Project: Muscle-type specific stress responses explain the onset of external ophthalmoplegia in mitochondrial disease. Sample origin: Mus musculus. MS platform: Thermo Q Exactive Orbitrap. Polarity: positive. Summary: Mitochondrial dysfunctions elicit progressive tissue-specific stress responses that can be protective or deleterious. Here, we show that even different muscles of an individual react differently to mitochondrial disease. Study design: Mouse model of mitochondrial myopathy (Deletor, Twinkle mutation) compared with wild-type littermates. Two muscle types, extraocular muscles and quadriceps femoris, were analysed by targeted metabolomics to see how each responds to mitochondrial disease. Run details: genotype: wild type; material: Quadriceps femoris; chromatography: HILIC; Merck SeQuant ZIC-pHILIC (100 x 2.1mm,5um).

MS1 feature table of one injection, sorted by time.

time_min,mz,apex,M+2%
3.91,358.918,4.3e5,-
3.91,164.038,3.3e5,-
3.91,139.073,2.8e5,-
3.91,252.109,2.5e5,-
3.91,258.279,2.5e5,-
3.91,229.983,1.8e5,-
3.91,199.073,1.7e5,-
3.91,333.334,1.6e5,-
3.93,296.918,2.3e6,-
3.93,169.061,2.0e6,-
3.93,284.331,1.3e6,-
3.93,142.086,1.0e6,-
3.93,266.139,6.1e5,-
3.93,129.078,6.0e5,-
3.93,214.155,5.5e5,-
3.93,380.874,4.5e5,-
3.93,201.011,2.8e5,-
3.93,486.865,2.8e5,-
3.93,151.061,2.6e5,-
3.93,109.032,2.5e5,-
3.93,212.103,2.2e5,-
3.93,208.001,2.2e5,-
3.93,260.160,2.0e5,-
3.93,349.223,1.9e5,-
3.93,302.150,1.6e5,-
3.93,157.086,1.3e5,-
3.95,296.169,9.5e5,-
3.95,160.097,8.5e5,-
3.95,178.107,8.2e5,-
3.95,121.051,6.0e5,-
3.95,402.358,4.7e5,-
3.95,144.066,4.6e5,-
3.95,274.187,2.5e5,-
3.95,353.352,1.9e5,-
3.95,338.342,1.8e5,-
3.99,162.058,4.7e5,-
4.01,203.035,2.0e5,-
4.03,181.053,4.7e5,-
4.03,117.055,1.4e5,-
4.07,102.055,2.9e5,-
4.07,113.071,2.7e5,-
4.07,71.049,1.6e5,-
4.07,206.081,1.6e5,-
4.10,246.145,2.0e5,-
4.12,85.028,2.5e5,-
4.12,548.865,2.5e5,-
4.12,446.846,2.2e5,-
4.12,254.102,1.4e5,-
4.14,273.046,5.4e5,-
4.14,313.038,2.8e5,-
4.14,384.295,1.7e5,-
4.14,254.136,1.7e5,-
4.16,69.045,1.8e6,-
4.16,401.114,1.0e6,-
4.16,304.300,5.4e5,-
4.16,148.043,4.5e5,-
4.16,112.087,2.7e5,-
4.16,233.152,2.4e5,-
4.16,445.078,1.7e5,-
4.16,429.195,1.7e5,-
4.16,190.954,1.4e5,-
4.18,423.096,4.7e5,-
4.18,136.022,3.0e5,-
4.18,85.028,2.6e5,-
4.18,58.065,2.3e5,-
4.18,163.112,1.4e5,-
4.20,179.093,6.3e5,-
4.20,190.107,6.1e5,-
4.20,232.167,5.4e5,-
4.20,173.081,4.7e5,-
4.20,217.118,3.3e5,-
4.20,170.092,3.1e5,-
4.20,287.117,2.4e5,-
4.20,217.108,2.4e5,-
4.20,203.223,2.3e5,-
4.20,172.097,2.3e5,-
4.20,225.132,1.7e5,-
4.20,205.143,1.4e5,-
4.24,134.027,7.8e5,-
4.24,110.060,6.5e5,-
4.24,74.060,5.2e5,-
4.24,257.981,2.6e5,-
4.24,99.055,1.6e5,-
4.24,416.212,1.6e5,-
4.26,122.081,9.6e5,-
4.26,134.060,4.9e5,-
4.26,146.980,3.1e5,-
4.26,75.055,2.7e5,-
4.26,186.113,2.5e5,-
4.26,311.169,2.5e5,-
4.26,333.109,1.8e5,-
4.26,72.044,1.5e5,-
4.26,202.144,1.5e5,-
4.28,222.122,4.1e5,-
4.28,220.129,2.6e5,-
4.28,311.127,2.0e5,-
4.32,304.074,6.5e5,-
4.32,132.077,3.0e5,-
4.32,370.046,3.0e5,-
4.32,286.064,2.3e5,-
